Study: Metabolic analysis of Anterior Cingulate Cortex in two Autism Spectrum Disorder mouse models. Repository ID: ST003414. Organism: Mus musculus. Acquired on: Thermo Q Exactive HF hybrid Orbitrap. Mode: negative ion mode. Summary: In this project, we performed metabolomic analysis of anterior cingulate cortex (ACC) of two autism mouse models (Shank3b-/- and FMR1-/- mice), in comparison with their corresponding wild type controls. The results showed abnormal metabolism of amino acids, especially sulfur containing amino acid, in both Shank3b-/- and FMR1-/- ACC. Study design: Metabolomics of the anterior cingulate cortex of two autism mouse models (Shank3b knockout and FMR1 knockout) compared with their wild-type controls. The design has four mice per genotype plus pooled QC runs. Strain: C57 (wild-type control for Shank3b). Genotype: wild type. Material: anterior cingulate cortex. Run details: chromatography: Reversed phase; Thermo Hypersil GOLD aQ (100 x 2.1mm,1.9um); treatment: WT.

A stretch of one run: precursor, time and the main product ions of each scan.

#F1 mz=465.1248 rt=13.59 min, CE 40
116.929 = 83.5
302.299 = 60.3
421.114 = 70.6
465.124 = 100.0

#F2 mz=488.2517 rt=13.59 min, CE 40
76.054 = 65.6
126.953 = 54.8
129.915 = 71.2
302.283 = 91.9
357.431 = 60.0
406.250 = 66.2
488.251 = 100.0

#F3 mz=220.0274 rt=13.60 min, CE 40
87.007 = 2.0
88.006 = 4.8
89.003 = 9.0
115.874 = 1.5
118.926 = 1.5
121.858 = 1.5
143.925 = 4.0
201.996 = 1.8
202.017 = 2.8
202.852 = 1.9
220.027 = 100.0

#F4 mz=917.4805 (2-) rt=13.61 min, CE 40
145.675 = 6.7
148.715 = 7.3
151.832 = 6.7
282.408 = 7.1
290.089 = 23.6
302.284 = 10.1
333.805 = 7.4
416.541 = 7.5
632.536 = 7.8
917.482 = 100.0
1544.884 = 12.3

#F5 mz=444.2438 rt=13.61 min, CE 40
79.922 = 15.5
209.028 = 17.9
302.281 = 32.4
330.381 = 20.7
373.058 = 18.6
444.242 = 100.0

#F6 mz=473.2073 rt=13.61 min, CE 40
61.901 = 51.1
115.921 = 46.2
293.338 = 53.3
300.155 = 61.9
302.310 = 100.0
411.901 = 60.6

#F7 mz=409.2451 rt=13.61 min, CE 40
59.014 = 100.0
80.917 = 41.0
93.118 = 43.5
254.159 = 50.1
331.208 = 50.9

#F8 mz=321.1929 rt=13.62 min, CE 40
74.991 = 4.4
76.970 = 48.2
93.002 = 2.0
94.981 = 9.2
134.994 = 4.6
136.973 = 2.7
149.010 = 2.1
150.989 = 8.6
152.968 = 3.6
287.151 = 6.8
303.182 = 43.7
304.185 = 2.6
305.162 = 6.8
321.193 = 100.0

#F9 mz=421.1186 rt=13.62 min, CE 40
50.944 = 7.3
99.926 = 13.2
175.123 = 8.8
187.139 = 8.6
233.911 = 12.1
234.921 = 10.1
235.892 = 11.4
236.863 = 14.6
237.870 = 21.7
251.923 = 32.4
261.943 = 13.5
286.724 = 9.5
302.301 = 10.0
365.258 = 11.3
406.101 = 9.0
421.117 = 100.0

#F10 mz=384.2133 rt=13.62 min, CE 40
59.014 = 100.0
79.903 = 5.4
179.162 = 6.4
302.305 = 7.9

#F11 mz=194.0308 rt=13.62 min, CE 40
64.314 = 65.0
84.836 = 64.1
88.528 = 77.9
114.179 = 77.1
129.389 = 70.2
129.914 = 69.0
130.018 = 100.0
169.337 = 67.3
170.623 = 72.2
185.322 = 59.6

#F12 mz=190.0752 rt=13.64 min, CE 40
54.278 = 61.2
58.995 = 100.0
93.965 = 72.1
98.135 = 60.0
101.189 = 74.4
168.711 = 68.9

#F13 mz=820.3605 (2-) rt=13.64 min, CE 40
118.699 = 19.9
120.417 = 19.5
185.002 = 21.3
255.233 = 48.8
256.237 = 21.8
269.463 = 23.0
282.251 = 26.7
290.088 = 97.6
302.301 = 100.0
356.127 = 22.7
421.052 = 22.2
475.481 = 24.0
625.826 = 21.9
745.562 = 47.2
746.563 = 54.2
883.069 = 27.9
1348.975 = 28.5
1350.624 = 37.6

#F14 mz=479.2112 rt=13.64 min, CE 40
116.929 = 34.3
199.127 = 28.2
302.302 = 51.2
444.389 = 30.6
479.214 = 100.0

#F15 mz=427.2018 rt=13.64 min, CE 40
99.978 = 17.9
168.964 = 68.4
182.979 = 100.0
243.027 = 21.9
344.232 = 20.3

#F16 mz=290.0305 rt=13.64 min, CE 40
62.018 = 49.6
87.711 = 51.5
101.141 = 54.6
102.556 = 48.5
108.388 = 53.3
185.517 = 58.3
290.033 = 100.0

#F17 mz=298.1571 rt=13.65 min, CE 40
116.929 = 1.5
171.103 = 0.8
172.107 = 0.9
183.013 = 25.5
184.016 = 26.9
185.009 = 2.4
280.237 = 4.2
298.157 = 100.0

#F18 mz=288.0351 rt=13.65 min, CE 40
56.018 = 8.9
142.926 = 14.5
282.171 = 9.8
286.017 = 9.1
288.035 = 100.0

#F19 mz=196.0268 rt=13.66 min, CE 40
50.053 = 29.2
59.014 = 33.8
80.052 = 34.4
101.135 = 35.2
130.018 = 44.2
132.013 = 99.0
133.010 = 100.0
176.020 = 96.8

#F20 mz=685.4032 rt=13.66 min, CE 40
222.065 = 88.9
235.812 = 65.2
381.160 = 100.0
386.066 = 72.3
625.384 = 99.2

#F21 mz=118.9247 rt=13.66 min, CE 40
99.926 = 2.2
101.924 = 3.2
101.931 = 0.6
118.925 = 100.0

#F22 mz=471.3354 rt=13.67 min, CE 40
93.103 = 7.0
164.175 = 7.5
208.977 = 28.5
210.955 = 10.4
226.987 = 37.4
282.223 = 100.0
298.945 = 7.3
302.282 = 15.8
340.323 = 7.0
363.149 = 9.9
372.728 = 8.3
381.160 = 28.3
471.335 = 54.2

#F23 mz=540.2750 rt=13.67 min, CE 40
73.103 = 89.3
78.959 = 97.2
100.027 = 86.7
139.178 = 100.0
422.308 = 88.2

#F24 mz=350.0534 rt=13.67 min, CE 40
81.906 = 23.5
89.865 = 23.4
100.038 = 28.0
126.838 = 24.8
181.909 = 24.4
218.030 = 28.5
219.028 = 33.9
302.285 = 100.0

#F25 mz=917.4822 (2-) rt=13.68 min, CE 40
200.950 = 5.6
290.089 = 20.9
302.291 = 18.2
308.998 = 5.7
347.020 = 6.4
447.064 = 6.5
454.049 = 6.2
534.470 = 7.1
917.480 = 100.0
1544.853 = 14.9
1545.873 = 14.1

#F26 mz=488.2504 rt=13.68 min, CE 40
94.072 = 30.4
130.017 = 39.8
131.013 = 31.4
191.027 = 32.2
275.976 = 31.5
294.816 = 32.4
302.276 = 35.4
356.227 = 41.3
488.250 = 100.0

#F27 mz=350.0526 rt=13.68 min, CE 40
72.047 = 45.8
166.928 = 44.6
181.173 = 50.0
218.031 = 100.0
219.027 = 58.6
219.263 = 49.9
347.701 = 46.9

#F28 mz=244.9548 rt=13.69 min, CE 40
142.925 = 100.0
143.926 = 7.2
244.955 = 44.1

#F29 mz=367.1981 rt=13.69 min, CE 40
116.929 = 25.1
142.925 = 34.7
155.903 = 23.4
175.188 = 26.4
207.023 = 25.8
265.087 = 25.3
302.283 = 100.0

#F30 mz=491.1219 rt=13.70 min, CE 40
52.067 = 33.4
59.980 = 31.7
118.954 = 33.3
125.093 = 34.8
171.798 = 33.0
244.726 = 36.6
356.105 = 33.7
491.123 = 100.0

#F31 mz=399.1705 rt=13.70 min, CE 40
154.948 = 100.0
172.958 = 7.4
381.161 = 3.2
399.170 = 9.7

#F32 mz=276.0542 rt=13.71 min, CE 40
100.049 = 9.6
130.018 = 91.6
131.014 = 100.0
142.925 = 20.8
143.927 = 10.2
144.034 = 27.3
145.030 = 38.4
172.956 = 9.3
203.962 = 9.0
232.047 = 37.1
246.226 = 9.3
258.045 = 15.7
276.055 = 46.1

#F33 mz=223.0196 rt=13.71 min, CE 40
66.904 = 71.3
91.995 = 73.0
93.089 = 100.0
134.131 = 74.7
156.115 = 81.7
194.096 = 75.1

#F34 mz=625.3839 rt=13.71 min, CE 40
85.930 = 9.8
149.128 = 10.3
363.150 = 32.2
381.161 = 100.0

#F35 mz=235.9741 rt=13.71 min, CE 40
59.014 = 100.0
191.984 = 7.4
235.974 = 4.9

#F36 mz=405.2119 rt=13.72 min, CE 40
70.019 = 54.9
198.802 = 48.1
319.276 = 55.1
405.210 = 100.0

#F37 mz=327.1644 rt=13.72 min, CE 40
53.997 = 6.4
66.977 = 7.5
75.023 = 6.7
199.008 = 32.2
236.934 = 8.7
302.267 = 8.4
302.301 = 22.3
324.654 = 7.5
327.165 = 100.0

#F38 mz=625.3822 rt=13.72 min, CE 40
271.076 = 11.5
301.819 = 10.3
363.149 = 37.3
381.160 = 100.0
490.757 = 12.4
542.748 = 10.2
608.172 = 10.4
625.379 = 19.1

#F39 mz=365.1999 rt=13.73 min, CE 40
73.075 = 13.1
120.978 = 100.0
138.988 = 22.2
212.804 = 12.2
302.294 = 27.1
347.260 = 21.4
365.202 = 17.2

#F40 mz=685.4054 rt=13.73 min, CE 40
209.221 = 46.7
254.069 = 39.2
270.735 = 42.4
302.289 = 52.1
381.159 = 100.0
444.252 = 45.1
625.380 = 66.4

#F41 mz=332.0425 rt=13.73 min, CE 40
142.925 = 100.0
288.034 = 54.0
314.032 = 84.3
332.045 = 74.5

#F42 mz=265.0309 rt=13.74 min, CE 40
60.040 = 4.5
96.960 = 43.6
125.908 = 4.6
131.014 = 18.3
133.009 = 100.0
136.887 = 4.3
173.213 = 4.6
205.954 = 5.5
221.025 = 22.3
247.019 = 6.2
265.031 = 26.6

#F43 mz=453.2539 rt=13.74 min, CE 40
51.910 = 33.3
59.014 = 100.0
75.038 = 31.8
90.989 = 31.0
117.906 = 32.3
269.910 = 27.1
285.333 = 43.0
302.278 = 69.7
340.772 = 37.3

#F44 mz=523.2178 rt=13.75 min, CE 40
302.281 = 100.0
317.139 = 25.6
343.239 = 24.5
505.209 = 59.7

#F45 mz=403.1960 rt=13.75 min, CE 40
55.939 = 18.0
76.971 = 41.1
212.168 = 20.0
303.181 = 29.6
321.194 = 100.0

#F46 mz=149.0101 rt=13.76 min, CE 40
51.909 = 3.4
74.991 = 22.7
87.893 = 3.9
93.002 = 10.3
118.053 = 3.8
149.010 = 100.0

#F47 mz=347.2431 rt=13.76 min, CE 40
62.885 = 32.3
90.305 = 28.0
153.402 = 33.5
281.431 = 31.7
302.301 = 100.0

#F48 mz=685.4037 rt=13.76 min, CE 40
98.988 = 31.0
224.015 = 34.5
302.307 = 41.6
363.148 = 35.4
381.158 = 100.0
424.307 = 40.1
625.377 = 54.2
654.193 = 38.1
672.060 = 37.7

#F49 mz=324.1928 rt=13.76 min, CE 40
71.027 = 12.7
76.970 = 31.3
78.967 = 19.6
153.024 = 13.7
304.184 = 17.5
306.158 = 100.0
324.190 = 94.7

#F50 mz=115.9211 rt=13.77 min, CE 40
99.926 = 40.5
115.921 = 100.0

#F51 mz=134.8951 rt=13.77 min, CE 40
80.968 = 0.6
99.926 = 5.9
117.919 = 0.7
120.977 = 0.8
134.895 = 100.0

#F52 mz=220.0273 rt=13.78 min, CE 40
86.011 = 2.4
87.007 = 3.0
88.006 = 5.2
89.003 = 9.2
117.929 = 2.1
118.926 = 2.4
143.925 = 4.9
176.021 = 2.5
202.016 = 3.1
202.853 = 3.2
220.027 = 100.0

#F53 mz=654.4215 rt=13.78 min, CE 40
54.917 = 16.7
114.020 = 18.5
131.046 = 23.5
237.135 = 26.8
302.292 = 27.5
362.904 = 17.3
539.391 = 34.0
654.422 = 100.0

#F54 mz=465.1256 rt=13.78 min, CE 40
116.929 = 89.7
140.900 = 18.3
142.924 = 22.9
251.922 = 23.7
421.118 = 65.3
465.124 = 100.0

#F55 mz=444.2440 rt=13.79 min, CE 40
165.084 = 11.3
242.295 = 12.4
302.293 = 23.7
444.245 = 100.0

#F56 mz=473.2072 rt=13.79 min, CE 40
56.992 = 23.2
168.964 = 31.2
302.285 = 100.0

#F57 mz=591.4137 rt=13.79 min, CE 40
53.202 = 42.8
55.748 = 46.0
63.281 = 43.2
86.371 = 46.7
87.158 = 42.2
90.465 = 46.8
91.282 = 45.4
137.773 = 51.4
269.213 = 100.0
302.271 = 63.7
302.305 = 88.9
341.569 = 57.0

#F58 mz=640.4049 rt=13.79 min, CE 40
63.462 = 44.9
86.132 = 40.8
100.524 = 41.5
640.406 = 100.0

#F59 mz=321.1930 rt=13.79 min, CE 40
74.991 = 3.8
76.970 = 46.2
93.002 = 2.2
94.981 = 9.5
134.994 = 4.5
136.973 = 2.6
149.010 = 2.1
150.989 = 9.0
152.969 = 3.9
287.151 = 7.1
303.182 = 44.9
304.184 = 2.1
305.162 = 6.8
321.193 = 100.0

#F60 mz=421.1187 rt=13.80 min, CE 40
91.936 = 4.3
99.926 = 8.8
147.955 = 4.2
177.014 = 4.6
233.911 = 15.6
234.920 = 6.6
235.891 = 5.9
236.862 = 10.7
237.870 = 18.5
251.922 = 25.1
253.867 = 4.9
261.944 = 9.5
406.092 = 5.4
421.118 = 100.0

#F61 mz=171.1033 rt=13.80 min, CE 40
108.968 = 9.4
171.103 = 100.0

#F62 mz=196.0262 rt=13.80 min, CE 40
132.013 = 89.9
133.009 = 41.3
176.020 = 100.0
178.016 = 46.4

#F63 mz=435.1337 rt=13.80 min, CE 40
50.018 = 28.9
302.276 = 44.7
302.309 = 35.7
435.133 = 100.0
